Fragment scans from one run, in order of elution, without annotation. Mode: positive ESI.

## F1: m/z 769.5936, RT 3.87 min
355.189 [232], 356.193 [61], 437.194 [999], 438.196 [249], 439.199 [43]

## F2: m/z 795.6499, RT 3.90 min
217.131 [50], 297.143 [81], 312.170 [86], 340.396 [52], 343.781 [49], 355.187 [999], 356.192 [246], 357.196 [55]
437.192 [136], 438.208 [50], 463.245 [64], 464.234 [58], 491.248 [69], 506.278 [56]

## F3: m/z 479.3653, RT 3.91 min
147.004 [614], 187.011 [645], 205.047 [905], 206.014 [801], 240.807 [572], 257.220 [552], 351.143 [583], 399.220 [552]
437.264 [791], 437.292 [603], 459.262 [635], 463.242 [572], 464.253 [583], 477.224 [999]

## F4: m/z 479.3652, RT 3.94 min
205.009 [642], 230.072 [396], 255.072 [344], 258.112 [350], 259.198 [389], 325.216 [396], 342.664 [383], 351.143 [350]
363.723 [370], 385.886 [428], 399.215 [733], 443.258 [376], 463.245 [461], 477.222 [999]

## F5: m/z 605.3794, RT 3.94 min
161.065 [184], 231.035 [296], 250.999 [822], 253.016 [273], 273.230 [224], 377.145 [217], 424.267 [181], 503.239 [187]
504.251 [260], 505.241 [250], 525.226 [999], 526.227 [809], 527.218 [358], 576.274 [224]

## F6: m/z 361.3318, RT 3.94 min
146.103 [315], 167.072 [280], 173.129 [280], 187.146 [428], 205.091 [325], 206.201 [305], 233.111 [384], 263.129 [320]
279.159 [738], 301.189 [487], 318.125 [325], 325.218 [305], 343.227 [999], 344.230 [822]

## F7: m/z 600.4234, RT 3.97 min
145.102 [113], 231.029 [138], 239.165 [104], 250.997 [249], 253.015 [94], 272.211 [152], 275.229 [82], 297.218 [82]
485.234 [127], 486.241 [106], 503.247 [999], 504.249 [543], 505.247 [121], 525.229 [617]

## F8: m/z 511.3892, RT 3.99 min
193.051 [264], 205.008 [285], 210.142 [311], 293.082 [269], 435.752 [300], 437.265 [321], 445.253 [336], 467.237 [264]
468.285 [316], 469.248 [999], 480.238 [311], 485.253 [300], 503.245 [326], 509.280 [274]

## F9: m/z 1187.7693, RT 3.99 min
503.242 [45], 525.226 [96], 605.220 [999], 606.224 [312], 607.222 [218], 608.228 [62]

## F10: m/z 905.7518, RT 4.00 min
189.017 [176], 207.024 [67], 297.217 [112], 325.198 [78], 439.240 [70], 463.243 [999], 464.248 [333], 465.259 [789]
466.263 [180], 507.300 [80], 545.249 [80], 605.223 [95], 785.256 [72], 903.517 [83]

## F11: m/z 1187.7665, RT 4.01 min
503.248 [75], 525.229 [55], 605.222 [999], 606.225 [315], 607.222 [124], 608.224 [66]

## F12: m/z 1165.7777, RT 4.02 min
257.227 [61], 461.233 [41], 487.241 [53], 503.245 [999], 504.248 [403], 505.248 [106], 583.232 [48]

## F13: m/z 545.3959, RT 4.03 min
251.003 [201], 460.548 [212], 465.295 [999], 466.260 [302], 466.296 [354], 469.263 [272], 489.253 [209], 503.251 [220]
526.983 [198], 527.231 [257], 529.260 [227], 542.280 [216], 543.235 [224], 543.294 [298]

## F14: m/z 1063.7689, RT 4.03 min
441.263 [80], 460.407 [54], 465.261 [53], 478.286 [81], 481.250 [80], 503.236 [79], 525.228 [165], 526.236 [64]
605.222 [999], 606.223 [408], 607.232 [139], 608.218 [64], 625.807 [55], 970.774 [54]

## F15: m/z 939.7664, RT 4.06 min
419.253 [53], 437.267 [324], 438.269 [137], 463.243 [49], 465.254 [43], 481.254 [999], 482.259 [278], 483.264 [76]
499.266 [65], 503.231 [84], 605.226 [45]

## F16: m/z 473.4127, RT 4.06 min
147.114 [154], 161.133 [123], 167.035 [130], 201.167 [114], 229.195 [116], 237.159 [134], 273.213 [143], 275.230 [186]
361.257 [109], 379.263 [143], 441.262 [999], 442.269 [350], 459.275 [316], 460.281 [134]

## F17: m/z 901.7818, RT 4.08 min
167.031 [164], 209.079 [51], 257.230 [45], 259.239 [63], 425.267 [188], 426.270 [81], 443.278 [999], 444.281 [320]
445.284 [87], 446.286 [48], 463.241 [140], 465.259 [184]

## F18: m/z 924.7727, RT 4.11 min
437.265 [390], 438.271 [90], 443.276 [87], 465.263 [335], 466.264 [186], 479.228 [75], 481.254 [999], 482.260 [421]
483.263 [104], 485.294 [73], 487.243 [163], 677.969 [109], 922.014 [559], 923.008 [122]

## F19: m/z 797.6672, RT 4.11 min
139.111 [72], 189.016 [180], 217.011 [71], 220.933 [80], 315.169 [71], 315.225 [75], 355.188 [999], 356.194 [356]
463.245 [236], 465.259 [480], 466.258 [151], 466.323 [93], 467.247 [87], 523.325 [79]

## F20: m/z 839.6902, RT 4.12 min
197.142 [97], 297.151 [100], 316.231 [108], 323.174 [93], 355.186 [999], 356.189 [305], 395.189 [173], 401.179 [124]
443.272 [87], 463.289 [93], 465.256 [93], 507.272 [672], 508.278 [271], 509.285 [351]

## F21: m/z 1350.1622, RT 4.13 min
134.012 [70], 423.163 [81], 443.281 [96], 465.260 [999], 466.262 [280], 467.264 [73], 680.202 [60], 683.376 [74]
683.872 [136], 752.315 [59], 904.481 [56], 907.530 [221], 908.530 [153], 909.543 [93]

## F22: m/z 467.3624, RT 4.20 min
109.100 [466], 137.058 [364], 193.011 [603], 194.014 [217], 197.081 [198], 240.103 [195], 263.157 [182], 265.905 [204]
354.672 [204], 395.253 [418], 396.261 [211], 423.254 [220], 464.257 [227], 465.259 [999]

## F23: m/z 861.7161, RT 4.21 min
189.015 [99], 297.211 [68], 298.241 [65], 355.185 [93], 421.235 [999], 422.237 [476], 423.238 [86], 463.247 [558]
465.266 [126], 465.296 [161], 466.274 [108], 467.233 [106], 481.255 [84], 639.307 [68]

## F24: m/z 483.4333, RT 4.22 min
143.084 [135], 193.087 [164], 207.023 [659], 217.151 [171], 238.128 [144], 273.220 [212], 303.134 [156], 319.218 [246]
361.359 [140], 409.235 [193], 426.255 [176], 467.238 [140], 481.218 [857], 481.254 [999]

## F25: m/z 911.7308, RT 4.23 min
193.007 [73], 297.218 [71], 315.234 [60], 421.229 [192], 422.235 [105], 423.248 [66], 437.196 [59], 465.251 [72]
467.240 [999], 468.242 [351], 469.245 [71], 485.243 [63], 511.247 [137], 512.243 [56]

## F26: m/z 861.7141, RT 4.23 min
149.023 [81], 189.164 [81], 260.794 [92], 267.133 [78], 355.186 [120], 376.256 [87], 421.233 [999], 422.237 [439]
423.230 [91], 439.253 [81], 463.242 [280], 465.264 [196], 483.310 [108], 830.496 [83]

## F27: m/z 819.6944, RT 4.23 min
133.101 [73], 323.195 [65], 355.191 [60], 372.162 [63], 421.233 [999], 422.238 [418], 424.240 [162], 467.241 [86]
483.216 [63], 483.299 [181], 483.348 [65], 484.324 [134], 506.309 [66], 665.220 [60]

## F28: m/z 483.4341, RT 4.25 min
163.076 [228], 194.127 [265], 203.142 [241], 207.026 [673], 262.186 [305], 273.217 [390], 319.223 [283], 320.217 [238]
409.235 [323], 422.239 [204], 437.232 [199], 465.297 [233], 481.219 [297], 481.256 [999]

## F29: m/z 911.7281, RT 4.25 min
139.116 [78], 193.009 [110], 421.232 [373], 422.243 [112], 429.280 [67], 459.270 [83], 465.256 [140], 466.811 [70]
467.240 [999], 468.245 [188], 469.250 [173], 483.296 [76], 511.253 [150], 595.243 [76]

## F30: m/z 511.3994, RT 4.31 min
207.027 [80], 226.947 [80], 235.760 [77], 237.045 [102], 251.123 [75], 441.712 [78], 465.184 [90], 467.238 [387]
468.242 [421], 469.246 [98], 471.233 [96], 479.266 [99], 487.258 [77], 509.249 [999]

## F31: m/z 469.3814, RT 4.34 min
121.098 [100], 131.054 [126], 159.116 [98], 177.092 [179], 179.099 [102], 241.119 [110], 275.230 [134], 317.167 [130]
330.954 [104], 377.254 [100], 414.275 [104], 455.277 [146], 467.241 [999], 467.310 [295]

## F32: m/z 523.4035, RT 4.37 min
183.059 [164], 245.046 [174], 251.055 [164], 406.728 [213], 412.252 [174], 465.300 [216], 481.254 [999], 482.256 [512]
483.224 [210], 483.307 [216], 485.247 [226], 485.290 [248], 499.260 [313], 521.286 [248]

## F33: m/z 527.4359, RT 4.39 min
153.053 [101], 205.025 [104], 251.051 [364], 252.062 [187], 358.053 [109], 453.800 [118], 465.300 [106], 481.287 [443]
482.302 [164], 483.310 [349], 484.314 [228], 507.269 [116], 524.267 [132], 525.285 [999]

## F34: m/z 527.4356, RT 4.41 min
125.019 [119], 251.055 [450], 252.056 [147], 303.109 [70], 333.252 [76], 437.264 [108], 481.291 [223], 482.288 [186]
483.247 [112], 483.308 [440], 484.307 [121], 508.729 [78], 509.287 [82], 525.279 [999]

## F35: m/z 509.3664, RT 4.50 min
161.131 [422], 191.129 [289], 235.002 [605], 297.217 [449], 309.119 [289], 314.830 [377], 465.252 [433], 467.239 [999]
468.232 [283], 471.303 [344], 485.236 [294], 490.285 [305], 507.245 [327], 507.275 [555]

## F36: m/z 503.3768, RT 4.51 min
147.117 [635], 169.030 [642], 174.137 [642], 201.163 [699], 203.044 [542], 229.016 [835], 231.035 [699], 257.225 [971]
271.070 [778], 463.245 [828], 464.230 [585], 485.237 [999], 486.285 [585], 487.254 [749]

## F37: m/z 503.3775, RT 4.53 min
133.097 [330], 166.026 [223], 173.132 [251], 185.131 [242], 229.016 [999], 231.031 [538], 245.192 [217], 257.225 [317]
273.219 [323], 275.237 [319], 421.236 [225], 463.242 [408], 464.245 [244], 485.238 [663]

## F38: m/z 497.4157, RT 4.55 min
185.133 [342], 187.144 [329], 198.065 [322], 205.153 [322], 221.044 [335], 319.224 [335], 328.112 [322], 396.912 [362]
413.231 [322], 418.970 [348], 450.158 [348], 453.297 [999], 454.298 [519], 495.269 [703]

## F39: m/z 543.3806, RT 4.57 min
135.080 [287], 340.135 [266], 391.114 [271], 463.239 [410], 465.261 [307], 495.258 [261], 497.243 [271], 501.234 [446]
505.246 [374], 507.510 [271], 525.231 [287], 541.217 [374], 541.274 [999], 541.316 [277]

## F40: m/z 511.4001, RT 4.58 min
70.084 [636], 145.100 [662], 203.095 [675], 215.177 [636], 231.872 [701], 254.099 [688], 288.927 [662], 298.228 [713]
305.074 [765], 324.660 [597], 423.258 [765], 448.264 [649], 468.225 [610], 509.235 [999]

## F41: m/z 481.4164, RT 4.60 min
107.081 [503], 147.115 [543], 167.031 [724], 175.143 [469], 187.014 [510], 189.015 [563], 205.045 [389], 319.214 [476]
443.231 [999], 444.233 [885], 445.232 [617], 461.247 [449], 462.233 [476], 479.258 [932]

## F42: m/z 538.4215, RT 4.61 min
203.036 [54], 221.041 [66], 296.982 [56], 301.149 [50], 397.234 [97], 453.298 [151], 454.314 [86], 479.266 [53]
495.277 [78], 497.288 [999], 498.291 [419], 499.292 [163], 503.241 [159], 519.740 [56]

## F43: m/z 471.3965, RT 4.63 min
161.130 [161], 175.076 [176], 187.144 [159], 199.062 [159], 199.147 [150], 275.237 [172], 293.188 [300], 379.263 [373]
407.257 [255], 425.272 [191], 439.281 [999], 441.260 [156], 443.277 [156], 457.291 [518]

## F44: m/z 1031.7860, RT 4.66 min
243.948 [80], 253.091 [100], 337.220 [88], 438.706 [104], 467.274 [323], 511.264 [999], 512.266 [321], 522.256 [82]
540.256 [96], 543.234 [221], 544.242 [184], 808.877 [96], 1008.410 [88], 1009.383 [106]

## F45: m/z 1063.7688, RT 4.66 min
109.061 [65], 231.215 [65], 273.213 [64], 369.254 [64], 463.243 [57], 491.228 [61], 543.237 [999], 544.239 [328]
545.235 [140], 549.249 [70], 550.386 [57], 554.797 [61], 565.331 [70], 752.244 [58]

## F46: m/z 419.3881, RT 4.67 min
133.101 [143], 147.125 [156], 174.138 [152], 185.133 [131], 187.148 [160], 201.162 [129], 203.183 [145], 217.157 [124]
229.117 [167], 257.226 [495], 258.227 [164], 275.236 [396], 401.268 [999], 402.274 [266]

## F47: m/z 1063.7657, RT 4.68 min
541.205 [60], 543.236 [999], 544.241 [242], 545.245 [95], 630.359 [40], 1015.962 [41]

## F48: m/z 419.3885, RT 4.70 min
135.116 [132], 163.143 [102], 173.129 [125], 187.148 [255], 188.160 [160], 201.163 [226], 205.197 [129], 257.225 [300]
258.228 [113], 275.237 [238], 276.238 [104], 383.258 [208], 401.269 [999], 402.271 [307]

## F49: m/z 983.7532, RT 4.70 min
402.111 [47], 410.848 [50], 463.247 [908], 464.250 [240], 465.249 [78], 499.292 [67], 542.451 [50], 543.238 [999]
544.238 [500], 544.558 [45], 545.240 [175], 561.250 [94], 584.252 [54], 584.293 [46]

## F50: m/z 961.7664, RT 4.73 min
167.032 [205], 275.237 [97], 313.069 [96], 353.103 [72], 441.263 [477], 442.270 [184], 463.251 [128], 485.229 [82]
503.249 [538], 504.248 [220], 505.250 [106], 521.256 [999], 522.260 [367], 523.260 [152]

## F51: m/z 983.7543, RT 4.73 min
463.247 [999], 464.247 [556], 465.304 [72], 479.197 [88], 494.297 [75], 496.319 [69], 497.294 [125], 529.297 [72]
533.723 [76], 543.236 [781], 544.240 [487], 545.235 [172], 546.250 [98], 547.309 [67]

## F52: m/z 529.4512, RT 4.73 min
171.812 [518], 356.136 [420], 441.257 [518], 463.242 [999], 464.244 [916], 467.312 [428], 479.238 [435], 485.229 [939]
485.323 [623], 486.231 [916], 487.368 [466], 497.750 [413], 511.303 [796], 512.311 [496]

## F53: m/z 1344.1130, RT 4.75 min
463.245 [999], 464.248 [330], 465.250 [76], 680.863 [53], 903.503 [316], 904.506 [216], 905.506 [50]

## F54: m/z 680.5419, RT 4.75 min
167.033 [209], 273.221 [348], 275.241 [396], 276.240 [229], 323.121 [242], 441.263 [314], 460.239 [999], 460.735 [575]
463.245 [596], 464.251 [250], 479.211 [449], 497.220 [842], 645.230 [283], 647.246 [216]

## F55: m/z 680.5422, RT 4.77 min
191.140 [193], 215.181 [174], 257.227 [300], 273.218 [191], 275.239 [344], 423.249 [180], 441.264 [394], 460.235 [999]
460.736 [292], 463.237 [315], 464.247 [245], 479.207 [300], 497.218 [570], 498.221 [427]

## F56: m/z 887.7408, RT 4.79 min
167.032 [328], 168.033 [185], 189.015 [225], 275.235 [164], 425.261 [143], 441.265 [451], 442.265 [875], 443.269 [334]
444.273 [141], 447.249 [999], 448.252 [313], 449.259 [123], 463.244 [960], 464.251 [354]

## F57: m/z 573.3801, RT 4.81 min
197.025 [251], 258.227 [141], 273.221 [127], 275.241 [208], 399.243 [146], 459.253 [146], 471.112 [116], 492.240 [135]
493.239 [191], 494.238 [118], 497.290 [137], 525.213 [141], 533.704 [137], 571.231 [999]

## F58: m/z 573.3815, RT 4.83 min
197.025 [372], 199.042 [222], 218.003 [160], 257.226 [167], 275.237 [135], 471.259 [227], 473.253 [198], 492.233 [114]
493.236 [359], 494.240 [254], 495.240 [152], 497.284 [125], 525.217 [125], 571.232 [999]

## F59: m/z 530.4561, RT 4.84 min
152.994 [385], 173.018 [466], 309.080 [400], 449.263 [437], 457.270 [444], 463.250 [422], 464.274 [400], 467.323 [481]
468.318 [488], 485.220 [762], 485.327 [466], 486.232 [999], 511.303 [792], 528.505 [466]

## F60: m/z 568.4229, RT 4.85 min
197.025 [994], 257.226 [598], 273.223 [492], 275.235 [387], 391.222 [351], 469.264 [808], 471.253 [999], 492.246 [356]
493.241 [522], 497.213 [402], 525.279 [974], 526.286 [341], 529.320 [567], 549.253 [402]

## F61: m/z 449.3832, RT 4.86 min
123.115 [235], 173.019 [999], 174.028 [221], 185.139 [244], 189.123 [240], 215.180 [230], 226.953 [230], 273.221 [226]
303.127 [276], 325.202 [203], 327.236 [217], 351.237 [258], 386.230 [212], 447.248 [637]

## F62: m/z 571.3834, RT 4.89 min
197.025 [999], 199.044 [456], 219.063 [283], 233.055 [244], 257.220 [354], 275.241 [338], 469.249 [295], 471.257 [283]
492.249 [724], 493.239 [897], 529.308 [562], 530.314 [271], 551.250 [252], 568.372 [260]

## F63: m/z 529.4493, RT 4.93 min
173.017 [116], 234.997 [92], 449.264 [330], 450.272 [129], 451.282 [101], 460.236 [108], 467.313 [161], 483.303 [196]
486.237 [230], 508.250 [103], 511.304 [169], 512.296 [129], 526.287 [138], 527.294 [999]

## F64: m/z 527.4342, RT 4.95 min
126.035 [200], 208.950 [189], 251.052 [464], 258.230 [196], 392.883 [292], 415.247 [232], 449.268 [449], 450.262 [296]
465.315 [189], 483.308 [567], 484.300 [225], 525.213 [235], 525.281 [999], 525.417 [250]

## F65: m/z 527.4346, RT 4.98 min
135.963 [250], 173.021 [240], 192.076 [240], 251.048 [264], 262.100 [245], 369.140 [255], 447.251 [259], 451.249 [287]
475.263 [264], 483.306 [782], 483.747 [316], 484.312 [344], 485.257 [231], 525.287 [999]

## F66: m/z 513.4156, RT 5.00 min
135.117 [396], 137.098 [446], 164.919 [429], 289.205 [396], 319.187 [421], 334.089 [396], 369.166 [404], 402.454 [429]
452.707 [421], 464.103 [520], 467.273 [850], 495.265 [999], 511.271 [693], 511.313 [537]

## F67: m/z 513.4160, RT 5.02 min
109.100 [343], 205.050 [417], 226.166 [368], 237.039 [380], 239.056 [380], 360.894 [343], 453.260 [337], 466.227 [356]
467.277 [999], 469.276 [453], 495.269 [649], 496.361 [331], 501.228 [368], 511.264 [809]

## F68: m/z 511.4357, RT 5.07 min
157.105 [163], 175.006 [139], 199.063 [154], 229.201 [139], 245.124 [139], 333.253 [163], 376.072 [154], 458.278 [145]
467.311 [999], 468.311 [381], 468.416 [182], 508.228 [212], 509.237 [200], 509.325 [224]

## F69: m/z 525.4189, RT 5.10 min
164.916 [409], 189.014 [377], 308.947 [409], 331.185 [442], 411.295 [426], 420.266 [491], 455.794 [393], 462.796 [426]
464.810 [385], 467.303 [409], 469.278 [418], 481.289 [999], 482.292 [590], 510.163 [450]

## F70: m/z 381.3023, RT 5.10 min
185.133 [678], 234.129 [767], 258.111 [625], 281.195 [999], 295.205 [643], 301.180 [660], 301.207 [963], 340.653 [750]
351.177 [731], 363.191 [607], 367.108 [946], 379.192 [643], 379.250 [625]

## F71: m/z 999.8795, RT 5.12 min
467.314 [382], 468.316 [107], 511.303 [999], 512.304 [410], 513.310 [103]

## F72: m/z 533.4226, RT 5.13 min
98.079 [849], 169.087 [787], 170.033 [749], 176.079 [762], 205.057 [899], 205.125 [812], 335.195 [787], 423.226 [999]
428.341 [849], 463.319 [899], 496.184 [787], 515.300 [774], 525.230 [762], 530.302 [937]

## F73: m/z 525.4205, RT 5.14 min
169.031 [232], 251.053 [411], 326.181 [999], 326.687 [257], 423.249 [464], 424.247 [232], 441.261 [278], 442.267 [203]
455.250 [160], 464.304 [400], 464.799 [265], 481.292 [883], 483.289 [193], 485.261 [176]

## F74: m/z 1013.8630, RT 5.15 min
423.250 [53], 467.313 [63], 481.292 [134], 482.296 [64], 511.300 [90], 512.310 [45], 525.282 [999], 526.284 [304]
527.289 [100]

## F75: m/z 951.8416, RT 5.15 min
463.241 [109], 463.281 [237], 464.282 [60], 467.312 [368], 468.314 [141], 511.301 [999], 512.302 [352], 513.315 [90]
525.280 [57]

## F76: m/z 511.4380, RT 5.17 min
467.313 [999], 468.316 [338], 469.318 [49]

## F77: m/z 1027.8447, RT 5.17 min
251.049 [85], 423.247 [77], 481.288 [168], 482.296 [82], 497.279 [53], 525.281 [999], 526.286 [440], 527.284 [135]
528.295 [58], 533.271 [45], 541.258 [46], 541.312 [53], 543.236 [70]

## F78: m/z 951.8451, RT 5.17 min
443.323 [46], 463.280 [170], 464.282 [138], 467.312 [295], 468.314 [102], 481.301 [41], 511.302 [999], 512.306 [381]
513.307 [93], 526.281 [43]

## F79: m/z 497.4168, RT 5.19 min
121.097 [422], 147.077 [387], 180.102 [394], 221.041 [999], 258.229 [380], 263.165 [612], 273.141 [352], 314.798 [331]
347.158 [324], 423.284 [493], 465.256 [345], 473.299 [331], 495.273 [992], 495.320 [345]

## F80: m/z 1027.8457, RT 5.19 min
251.050 [95], 423.244 [61], 441.248 [59], 481.294 [120], 482.297 [54], 512.306 [60], 525.282 [999], 526.285 [300]
527.288 [127], 530.299 [52], 538.306 [55], 541.305 [77], 543.283 [57], 551.329 [47]

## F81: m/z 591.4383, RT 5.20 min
127.020 [60], 243.032 [69], 253.056 [68], 281.184 [55], 467.311 [310], 468.316 [166], 488.211 [55], 511.303 [999]
512.304 [332], 513.307 [149], 529.305 [56], 533.285 [68], 547.260 [120], 548.264 [78]

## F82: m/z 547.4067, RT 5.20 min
139.076 [96], 175.141 [95], 222.085 [85], 229.183 [85], 243.044 [91], 326.684 [105], 409.151 [86], 464.294 [136]
465.318 [95], 465.819 [93], 467.318 [144], 471.297 [91], 503.265 [95], 511.304 [999]

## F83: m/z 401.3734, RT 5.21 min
109.098 [193], 131.085 [150], 135.117 [150], 159.119 [182], 181.083 [185], 187.147 [166], 273.182 [179], 273.220 [491]
274.220 [160], 365.246 [203], 381.280 [370], 382.280 [157], 383.256 [418], 399.287 [999]

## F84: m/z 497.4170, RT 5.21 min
188.047 [408], 203.180 [326], 221.041 [999], 259.251 [340], 263.162 [333], 311.660 [333], 317.204 [714], 326.164 [354]
421.268 [578], 422.285 [340], 424.263 [388], 435.162 [326], 454.307 [421], 455.310 [496]

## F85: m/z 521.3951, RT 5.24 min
133.099 [431], 135.115 [387], 155.066 [387], 212.076 [350], 245.010 [624], 245.049 [343], 311.235 [319], 367.120 [487]
481.253 [456], 481.296 [412], 485.288 [487], 503.241 [500], 503.297 [999], 504.245 [724]

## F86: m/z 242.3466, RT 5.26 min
131.974 [886], 134.939 [829], 157.979 [678], 159.968 [678], 162.972 [905], 164.967 [660], 176.933 [754], 215.054 [754]
222.176 [999], 225.218 [905]

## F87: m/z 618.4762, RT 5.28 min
191.035 [686], 226.953 [730], 234.132 [894], 270.968 [701], 278.903 [805], 328.176 [850], 329.056 [671], 353.223 [715]
368.155 [790], 369.246 [715], 438.864 [715], 452.210 [999], 548.296 [760], 576.192 [760]

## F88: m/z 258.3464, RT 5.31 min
121.068 [741], 129.053 [706], 132.881 [706], 134.942 [809], 149.055 [775], 160.982 [844], 162.970 [792], 177.089 [826]
210.884 [758], 215.200 [826], 219.100 [999], 223.076 [689], 239.102 [775], 256.268 [706]

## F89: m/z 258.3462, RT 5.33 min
147.120 [849], 163.043 [943], 172.086 [980], 174.990 [943], 176.936 [792], 181.158 [999], 201.091 [867], 211.090 [924]
216.191 [886], 225.099 [886], 231.034 [792], 240.091 [999], 240.264 [792], 256.259 [792]

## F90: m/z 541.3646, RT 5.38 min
135.124 [416], 140.065 [349], 221.036 [429], 266.991 [456], 288.005 [355], 462.233 [999], 463.236 [557], 481.312 [362]
485.735 [395], 493.320 [376], 498.487 [382], 499.223 [436], 501.735 [395], 539.228 [409]

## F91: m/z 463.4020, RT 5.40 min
95.087 [551], 149.021 [459], 171.108 [479], 187.034 [999], 188.035 [775], 189.048 [816], 232.915 [520], 359.839 [449]
411.186 [479], 421.265 [836], 422.156 [449], 423.252 [744], 444.753 [459], 458.167 [479]

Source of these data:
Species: Cyanobacteria
Acquired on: maXis
Preparation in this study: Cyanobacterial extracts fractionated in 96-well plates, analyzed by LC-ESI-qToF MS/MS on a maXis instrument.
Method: LC-ESI-qToF MS/MS, maXis
Project: Cyanobacteria
